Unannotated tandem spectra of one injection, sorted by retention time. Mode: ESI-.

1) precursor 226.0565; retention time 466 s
    {61.9873, 99}
    {73.0285, 9}
    {145.0500, 6}
    {163.0607, 100}

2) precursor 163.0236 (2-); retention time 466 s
    {71.0128, 9}
    {73.0285, 100}
    {81.0336, 6}
    {99.0442, 18}
    {145.0500, 55}

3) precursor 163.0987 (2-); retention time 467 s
    {71.0128, 9}
    {73.0285, 100}
    {81.0336, 7}
    {83.0128, 5}
    {99.0442, 19}
    {145.0500, 58}

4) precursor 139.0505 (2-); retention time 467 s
    {80.0370, 31}
    {95.0605, 100}
    {121.0399, 41}
    {139.0506, 83}

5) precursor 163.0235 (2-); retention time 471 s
    {71.0128, 8}
    {73.0285, 100}
    {81.0336, 8}
    {83.0128, 6}
    {99.0442, 19}
    {145.0500, 61}

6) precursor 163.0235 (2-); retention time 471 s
    {71.0129, 8}
    {73.0285, 100}
    {81.0336, 8}
    {83.0129, 4}
    {99.0442, 18}
    {145.0500, 59}

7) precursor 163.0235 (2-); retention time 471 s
    {71.0128, 9}
    {73.0285, 100}
    {81.0336, 7}
    {83.0129, 5}
    {99.0442, 19}
    {145.0500, 59}

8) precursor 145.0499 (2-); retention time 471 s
    {71.0129, 8}
    {71.0490, 6}
    {72.9920, 5}
    {73.0285, 100}
    {81.0337, 22}
    {83.0128, 21}
    {83.0494, 14}
    {99.0443, 26}
    {109.0285, 7}
    {145.0499, 24}

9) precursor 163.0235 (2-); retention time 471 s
    {71.0128, 8}
    {73.0285, 100}
    {81.0336, 8}
    {83.0129, 6}
    {99.0442, 20}
    {145.0500, 60}

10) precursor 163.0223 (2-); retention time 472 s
    {71.0128, 9}
    {73.0285, 100}
    {81.0336, 7}
    {83.0129, 6}
    {99.0442, 18}
    {145.0500, 59}

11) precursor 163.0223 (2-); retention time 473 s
    {71.0128, 8}
    {73.0285, 100}
    {81.0335, 7}
    {83.0128, 5}
    {99.0442, 19}
    {145.0499, 63}

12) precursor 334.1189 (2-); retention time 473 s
    {60.0128, 2}
    {71.0128, 2}
    {73.0281, 1}
    {81.0333, 1}
    {83.0123, 1}
    {83.0490, 1}
    {98.0283, 1}
    {145.0498, 1}
    {170.0500, 1}
    {188.0609, 6}
    {244.0878, 1}
    {300.3401, 2}
    {334.1199, 100}

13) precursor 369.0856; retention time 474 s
    {71.0127, 4}
    {73.0285, 13}
    {76.9690, 15}
    {94.9797, 15}
    {132.9956, 5}
    {145.0500, 6}
    {163.0607, 100}
    {205.0172, 17}
    {351.0762, 28}
    {369.0866, 80}

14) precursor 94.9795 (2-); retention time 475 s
    {76.9690, 100}
    {94.9797, 41}

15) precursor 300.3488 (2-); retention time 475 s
    {54.4751, 12}
    {64.4133, 16}
    {77.7958, 17}
    {77.8642, 14}
    {78.2101, 12}
    {78.4283, 14}
    {89.6408, 14}
    {90.0984, 14}
    {116.4148, 15}
    {120.6882, 12}
    {129.7965, 14}
    {132.6308, 24}
    {163.4228, 15}
    {182.7756, 16}
    {219.2380, 15}
    {228.4147, 14}
    {289.3158, 19}
    {300.3515, 100}

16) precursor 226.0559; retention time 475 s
    {61.9873, 81}
    {73.0285, 7}
    {145.0494, 6}
    {163.0607, 100}

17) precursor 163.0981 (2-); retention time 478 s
    {71.0128, 11}
    {73.0285, 100}
    {81.0336, 11}
    {83.0129, 9}
    {83.0491, 4}
    {99.0442, 20}
    {101.0233, 4}
    {145.0500, 77}

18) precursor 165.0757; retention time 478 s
    {59.0127, 18}
    {71.0128, 25}
    {73.0285, 89}
    {74.0318, 15}
    {75.0326, 57}
    {81.0336, 12}
    {83.0128, 8}
    {83.0492, 8}
    {85.0284, 10}
    {87.0441, 4}
    {89.0234, 10}
    {99.0442, 20}
    {101.0234, 18}
    {101.0485, 12}
    {145.0500, 21}
    {147.0545, 100}

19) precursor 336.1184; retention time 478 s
    {61.0090, 2}
    {71.0128, 2}
    {73.0283, 1}
    {82.0750, 1}
    {83.0126, 1}
    {189.0573, 2}
    {190.0607, 3}
    {300.3371, 2}
    {336.1199, 100}

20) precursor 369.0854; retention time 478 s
    {73.0285, 12}
    {76.9690, 13}
    {94.9796, 18}
    {145.0501, 6}
    {163.0607, 100}
    {205.0173, 19}
    {351.0760, 34}
    {369.0866, 81}

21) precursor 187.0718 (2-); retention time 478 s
    {58.0287, 41}
    {101.0711, 3}
    {125.0712, 66}
    {127.0504, 72}
    {128.0345, 13}
    {143.0820, 12}
    {145.0611, 81}
    {169.0613, 38}
    {187.0722, 100}

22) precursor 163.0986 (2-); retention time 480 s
    {71.0128, 10}
    {73.0285, 100}
    {81.0336, 9}
    {83.0128, 9}
    {83.0492, 5}
    {99.0442, 23}
    {145.0500, 86}

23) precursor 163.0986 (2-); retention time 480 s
    {71.0128, 10}
    {73.0285, 100}
    {81.0336, 10}
    {83.0130, 9}
    {83.0494, 5}
    {99.0442, 21}
    {101.0234, 4}
    {145.0500, 76}

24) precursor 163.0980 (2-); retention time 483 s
    {71.0128, 11}
    {73.0285, 100}
    {81.0336, 10}
    {83.0127, 11}
    {83.0491, 6}
    {99.0442, 21}
    {145.0500, 79}

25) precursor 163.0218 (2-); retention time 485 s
    {71.0128, 10}
    {73.0285, 100}
    {81.0335, 9}
    {83.0128, 11}
    {83.0492, 5}
    {99.0442, 23}
    {101.0235, 4}
    {145.0500, 92}

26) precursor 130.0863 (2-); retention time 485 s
    {130.0866, 100}

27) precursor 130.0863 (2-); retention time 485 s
    {130.0866, 100}

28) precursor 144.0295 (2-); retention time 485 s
    {72.0442, 8}
    {82.0288, 100}
    {126.0190, 64}
    {144.0299, 6}

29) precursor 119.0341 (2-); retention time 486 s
    {55.0179, 7}
    {70.6973, 1}
    {71.0127, 6}
    {73.0286, 7}
    {99.0079, 5}
    {101.0234, 14}
    {117.0186, 1}
    {119.0341, 100}

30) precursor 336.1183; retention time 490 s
    {61.0091, 1}
    {71.0124, 1}
    {73.0282, 1}
    {146.0531, 1}
    {163.0604, 1}
    {172.0497, 1}
    {183.0336, 1}
    {189.0569, 2}
    {190.0606, 2}
    {300.3496, 2}
    {336.1199, 100}

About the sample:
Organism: Homo sapiens
Mass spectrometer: Thermo Q Exactive HF hybrid Orbitrap
Preparation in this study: Stool polar metabolite extraction at 10 mg/mL; HILIC (SeQuant ZIC-pHILIC) LC-MS/MS on Thermo Q Exactive HF with data-dependent acquisition.
Material: feces
Clinical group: peanut allergic
Time: infancy
Sample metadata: allergic infant: Allergic infant; chromatography: HILIC; SeQuant ZIC-pHILIC (150 x 2.1 mm,5um)
Title: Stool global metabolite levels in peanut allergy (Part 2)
